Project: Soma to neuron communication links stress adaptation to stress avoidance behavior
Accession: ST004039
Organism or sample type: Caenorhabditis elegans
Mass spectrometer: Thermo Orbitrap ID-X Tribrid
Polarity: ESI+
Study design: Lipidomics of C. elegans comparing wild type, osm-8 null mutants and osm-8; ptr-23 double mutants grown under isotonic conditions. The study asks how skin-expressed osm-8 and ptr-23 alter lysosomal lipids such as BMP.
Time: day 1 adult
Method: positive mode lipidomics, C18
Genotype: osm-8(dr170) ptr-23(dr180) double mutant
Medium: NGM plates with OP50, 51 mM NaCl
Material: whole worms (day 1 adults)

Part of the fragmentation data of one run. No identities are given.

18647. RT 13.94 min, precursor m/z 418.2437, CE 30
85.962[49%] 88.112[100%] 113.061[52%] 278.785[51%] 344.837[61%]

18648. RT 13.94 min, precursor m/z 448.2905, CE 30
67.986[42%] 88.112[100%] 97.064[43%] 120.889[45%] 195.926[42%]

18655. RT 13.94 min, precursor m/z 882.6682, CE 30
93.351[17%] 168.238[17%] 176.398[17%] 184.073[100%] 380.790[23%] 473.968[23%]

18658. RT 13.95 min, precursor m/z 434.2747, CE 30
88.112[100%] 115.811[95%] 123.445[89%] 143.967[87%] 146.454[86%]

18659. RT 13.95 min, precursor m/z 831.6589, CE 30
88.112[7%] 184.073[100%] 277.150[4%] 301.103[4%] 338.020[4%] 603.535[16%] 774.603[11%]

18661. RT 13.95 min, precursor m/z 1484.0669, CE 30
164.008[100%] 457.306[19%] 599.504[28%] 603.540[28%] 625.523[50%] 697.470[20%] 723.487[31%] 740.515[56%] 766.533[50%]

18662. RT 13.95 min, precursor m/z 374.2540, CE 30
62.929[85%] 113.913[72%] 194.200[72%] 213.941[100%] 222.169[84%] 222.941[86%] 304.026[71%] 337.112[71%]

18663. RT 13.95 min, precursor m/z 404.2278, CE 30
54.827[50%] 57.545[45%] 88.112[100%] 162.566[44%] 388.324[46%]

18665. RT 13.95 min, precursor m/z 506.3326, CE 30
58.220[79%] 72.360[67%] 86.000[71%] 88.112[100%] 121.428[62%] 422.334[65%]

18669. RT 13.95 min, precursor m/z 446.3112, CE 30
88.112[100%] 91.793[36%] 102.128[49%] 203.707[40%] 323.593[43%]

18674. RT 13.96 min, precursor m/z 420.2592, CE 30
59.060[100%] 81.125[68%] 97.065[66%] 148.494[69%] 204.511[69%]

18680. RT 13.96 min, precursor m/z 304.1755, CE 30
69.701[82%] 77.495[80%] 84.223[77%] 91.027[99%] 91.970[100%] 144.467[86%] 157.289[77%] 166.564[77%] 222.616[77%] 237.214[85%]
